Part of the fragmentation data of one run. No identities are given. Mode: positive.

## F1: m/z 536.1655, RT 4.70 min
73.047 (145), 91.057 (251), 149.045 (392), 167.056 (397), 221.085 (121), 239.096 (104), 281.051 (302), 299.062 (999), 300.062 (272), 344.977 (112)

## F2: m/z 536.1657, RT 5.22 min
73.047 (194), 91.057 (180), 149.045 (383), 167.056 (404), 225.043 (66), 239.095 (72), 281.051 (233), 299.062 (999), 300.062 (183), 344.977 (68)

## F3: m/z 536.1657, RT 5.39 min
73.047 (262), 91.057 (296), 149.045 (538), 167.056 (566), 221.085 (86), 239.095 (100), 281.051 (287), 299.062 (999), 300.062 (218), 344.977 (132)

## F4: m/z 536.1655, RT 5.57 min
73.047 (166), 91.057 (175), 149.045 (306), 167.056 (339), 223.064 (73), 239.095 (83), 281.051 (240), 299.062 (999), 300.062 (216), 344.977 (88)

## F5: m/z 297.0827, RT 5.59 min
60.045 (335), 80.948 (799), 82.945 (417), 90.977 (484), 231.185 (323), 236.984 (326), 256.285 (302), 266.999 (398), 281.051 (767), 283.031 (999)

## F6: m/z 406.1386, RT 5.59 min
149.045 (386), 167.056 (282), 223.064 (999), 225.043 (456), 227.022 (95), 281.051 (115), 297.083 (114), 299.062 (407), 300.062 (109), 355.070 (68)

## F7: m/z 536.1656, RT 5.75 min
73.047 (209), 91.057 (236), 149.045 (424), 167.056 (430), 221.085 (70), 239.095 (89), 281.051 (281), 299.062 (999), 300.062 (205), 344.977 (100)

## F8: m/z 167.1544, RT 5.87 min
84.960 (999), 102.970 (130), 107.061 (39), 108.044 (44), 120.981 (34), 125.071 (43), 125.986 (44), 126.055 (71), 143.997 (52), 167.154 (371)

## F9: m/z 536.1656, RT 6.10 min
73.047 (229), 91.057 (202), 149.045 (417), 167.056 (374), 221.085 (74), 239.095 (87), 281.051 (284), 299.062 (999), 300.062 (229), 344.977 (95)

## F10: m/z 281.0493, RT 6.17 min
60.045 (377), 127.039 (431), 225.103 (522), 281.051 (999)

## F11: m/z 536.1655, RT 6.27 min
73.047 (205), 91.057 (181), 149.045 (431), 167.056 (402), 223.064 (72), 239.095 (96), 281.051 (280), 299.062 (999), 300.062 (217), 344.977 (117)

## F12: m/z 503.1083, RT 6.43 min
73.047 (482), 91.057 (589), 149.045 (999), 167.056 (936), 239.095 (153), 281.051 (270), 283.031 (117), 299.062 (914), 300.062 (260), 344.976 (250)

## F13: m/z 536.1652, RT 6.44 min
73.047 (304), 91.057 (166), 149.045 (491), 167.055 (371), 221.084 (72), 239.095 (91), 281.051 (311), 299.062 (999), 300.062 (231), 344.977 (96)

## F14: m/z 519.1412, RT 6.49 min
73.047 (166), 91.057 (353), 149.045 (414), 167.056 (428), 221.084 (85), 239.095 (93), 281.051 (277), 299.062 (999), 300.062 (239), 344.976 (152)

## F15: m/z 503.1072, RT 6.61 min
73.047 (255), 91.057 (415), 149.045 (490), 167.055 (600), 239.096 (130), 281.051 (216), 299.062 (999), 300.062 (228), 344.977 (159), 359.029 (97)

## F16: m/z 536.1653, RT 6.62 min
73.047 (332), 91.057 (159), 149.045 (497), 167.056 (340), 223.064 (69), 239.095 (88), 281.051 (303), 299.062 (999), 300.062 (229), 344.977 (91)

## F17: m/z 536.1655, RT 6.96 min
73.047 (213), 91.057 (250), 149.045 (421), 167.056 (420), 221.085 (65), 239.095 (87), 281.051 (277), 299.062 (999), 300.062 (224), 344.977 (91)

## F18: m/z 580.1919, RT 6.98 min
73.047 (57), 91.057 (91), 149.045 (140), 167.056 (166), 223.064 (580), 224.064 (58), 225.043 (254), 281.051 (257), 299.062 (999), 300.062 (219)

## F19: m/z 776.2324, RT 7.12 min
73.047 (803), 91.057 (999), 149.045 (324), 167.056 (302), 223.063 (275), 225.043 (334), 285.010 (511), 299.062 (700), 355.070 (490), 359.029 (231)

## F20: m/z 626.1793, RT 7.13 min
73.047 (633), 91.057 (757), 167.055 (182), 223.064 (420), 225.043 (235), 237.079 (384), 285.010 (484), 299.062 (365), 355.070 (999), 371.102 (173)

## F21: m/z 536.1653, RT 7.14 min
73.047 (125), 91.057 (177), 149.045 (326), 167.055 (361), 239.095 (86), 281.051 (270), 299.062 (999), 300.062 (226), 344.977 (91), 415.037 (69)

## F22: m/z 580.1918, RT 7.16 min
73.047 (107), 91.057 (115), 149.045 (165), 167.056 (189), 223.064 (615), 224.063 (78), 225.043 (262), 281.051 (268), 299.062 (999), 300.062 (204)

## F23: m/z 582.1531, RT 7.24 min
73.047 (710), 91.057 (999), 149.045 (167), 167.055 (254), 223.064 (405), 239.095 (190), 285.010 (643), 299.062 (381), 341.054 (321), 355.070 (394)

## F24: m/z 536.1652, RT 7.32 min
73.047 (148), 91.057 (184), 149.045 (348), 167.056 (375), 223.064 (84), 239.095 (92), 281.051 (278), 299.062 (999), 300.062 (223), 344.977 (80)

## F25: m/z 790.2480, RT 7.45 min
73.047 (618), 91.057 (868), 149.045 (243), 167.055 (289), 237.079 (999), 285.010 (372), 299.062 (543), 355.070 (546), 359.028 (331), 371.102 (205)

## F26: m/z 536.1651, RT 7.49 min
73.047 (184), 91.057 (226), 149.045 (429), 167.055 (432), 223.064 (92), 239.095 (81), 281.051 (305), 299.062 (999), 300.062 (259), 344.977 (100)

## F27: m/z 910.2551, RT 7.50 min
73.047 (867), 91.057 (999), 149.045 (328), 167.056 (269), 225.043 (265), 285.010 (288), 299.062 (300), 355.070 (285), 356.070 (134), 359.029 (257)

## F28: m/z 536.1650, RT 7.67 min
73.047 (194), 91.057 (216), 149.045 (361), 167.056 (483), 223.064 (103), 225.043 (89), 239.095 (80), 281.051 (218), 299.062 (999), 300.062 (216)

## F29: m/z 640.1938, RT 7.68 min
73.047 (773), 91.057 (999), 149.045 (514), 167.056 (459), 223.064 (256), 225.043 (175), 281.051 (141), 285.010 (280), 299.062 (444), 355.070 (219)

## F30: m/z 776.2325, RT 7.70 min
73.047 (791), 91.057 (999), 149.045 (301), 167.056 (278), 223.064 (360), 225.043 (298), 285.010 (550), 299.062 (720), 355.070 (599), 359.029 (255)

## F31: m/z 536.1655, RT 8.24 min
73.047 (130), 91.057 (151), 149.045 (217), 167.055 (282), 223.064 (106), 281.051 (229), 299.062 (999), 300.062 (118), 477.869 (76), 505.471 (86)

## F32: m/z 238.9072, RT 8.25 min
63.050 (41), 80.948 (44), 89.060 (84), 90.977 (999), 110.884 (44), 146.060 (92), 147.068 (97), 155.026 (46), 215.120 (45), 216.951 (40)

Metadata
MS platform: Q Exactive
Run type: blank
Method: no injection blank
